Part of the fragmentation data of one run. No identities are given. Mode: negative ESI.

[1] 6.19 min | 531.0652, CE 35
346.055	100
78.959	67
96.969	27
323.029	10
146.045	9
386.127	8
124.007	7
305.133	7
155.105	5
207.767	5

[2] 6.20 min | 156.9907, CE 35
59.014	100

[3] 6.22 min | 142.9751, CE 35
59.014	100
70.911	2
80.917	1

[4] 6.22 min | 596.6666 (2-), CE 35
596.666	100
78.959	99
158.925	51
402.994	49
272.957	31
384.984	31
111.020	27
442.195	24
789.333	23
173.555	21
96.969	19
603.261	18
323.028	18
403.997	17

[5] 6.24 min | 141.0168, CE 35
59.014	100

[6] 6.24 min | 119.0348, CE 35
59.014	100

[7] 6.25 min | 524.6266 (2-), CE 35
524.625	100
78.959	76
189.088	63
402.993	63
158.925	38
128.034	32
111.019	26
300.120	25
384.984	25
515.619	25
323.028	21
646.258	21
272.957	19
171.077	19

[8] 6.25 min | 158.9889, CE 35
59.014	100
61.018	6
60.017	2
53.508	1
122.222	1
85.360	1
86.465	1
64.693	1
52.253	1
84.451	1

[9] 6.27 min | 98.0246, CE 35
78.959	100
98.024	63
63.343	18
87.905	16
81.230	16
74.736	15

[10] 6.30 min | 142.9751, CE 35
59.014	100
80.916	3
78.959	3
60.017	2
125.056	1

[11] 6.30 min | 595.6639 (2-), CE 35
595.662	100
78.959	46
402.994	29
158.925	23
788.330	12
384.984	12
96.969	11
187.749	11
111.019	11
67.582	11
845.210	11
572.995	10
88.621	10
151.986	9

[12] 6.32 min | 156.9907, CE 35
59.014	100

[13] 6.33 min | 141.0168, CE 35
59.014	100

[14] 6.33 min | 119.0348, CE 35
59.014	100

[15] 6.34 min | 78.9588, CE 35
78.959	100
68.252	4
58.968	4
51.537	4
69.464	4
67.960	4
64.512	3
54.620	3
74.789	3

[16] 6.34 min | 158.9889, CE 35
59.014	100
61.018	6
60.017	3
50.996	1

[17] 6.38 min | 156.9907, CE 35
59.014	100
78.959	1
96.969	1

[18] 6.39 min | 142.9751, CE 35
59.013	100
78.959	9
96.969	6
80.916	2
60.017	2
128.089	2
55.923	2
89.862	1
131.100	1
94.918	1
82.932	1
75.067	1

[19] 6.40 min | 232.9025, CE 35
96.969	100
78.959	97
59.013	11
150.000	5
149.985	4
179.973	4
150.008	4
149.978	4
102.923	3
216.249	3
124.972	3

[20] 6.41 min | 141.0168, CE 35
59.014	100
78.918	1

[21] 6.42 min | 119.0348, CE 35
59.014	100

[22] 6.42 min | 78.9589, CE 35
78.959	100
62.964	7
51.522	4
64.188	3
51.385	3

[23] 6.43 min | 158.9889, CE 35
59.014	100
61.018	7
60.017	3
93.900	1

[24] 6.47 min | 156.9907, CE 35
59.014	100
78.959	1

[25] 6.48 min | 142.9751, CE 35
59.014	100
78.959	7
96.969	5
80.916	4
58.078	2
124.947	2
55.892	1
90.984	1

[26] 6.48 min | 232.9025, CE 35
96.969	100
78.959	77
59.013	20
161.060	5
170.888	5
57.935	5

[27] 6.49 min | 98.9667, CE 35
60.993	100
80.963	34
59.013	23
88.632	19
66.417	17
93.569	16

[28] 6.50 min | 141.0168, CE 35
59.014	100
78.918	1

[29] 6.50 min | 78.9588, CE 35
78.959	100
62.964	6
70.013	5
51.771	5
61.724	5

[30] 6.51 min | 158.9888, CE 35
59.014	100
61.018	6
60.017	3
57.985	1
121.164	1

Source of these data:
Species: Vibrio cholerae
Mass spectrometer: Thermo Fusion Orbitrap
Study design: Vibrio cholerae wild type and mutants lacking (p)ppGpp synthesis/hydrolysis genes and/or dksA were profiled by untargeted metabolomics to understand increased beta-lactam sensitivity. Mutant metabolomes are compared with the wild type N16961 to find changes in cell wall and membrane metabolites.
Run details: strain: N16961 background; genotype: wild type; method: hilic neg; material: bacterial cells
Data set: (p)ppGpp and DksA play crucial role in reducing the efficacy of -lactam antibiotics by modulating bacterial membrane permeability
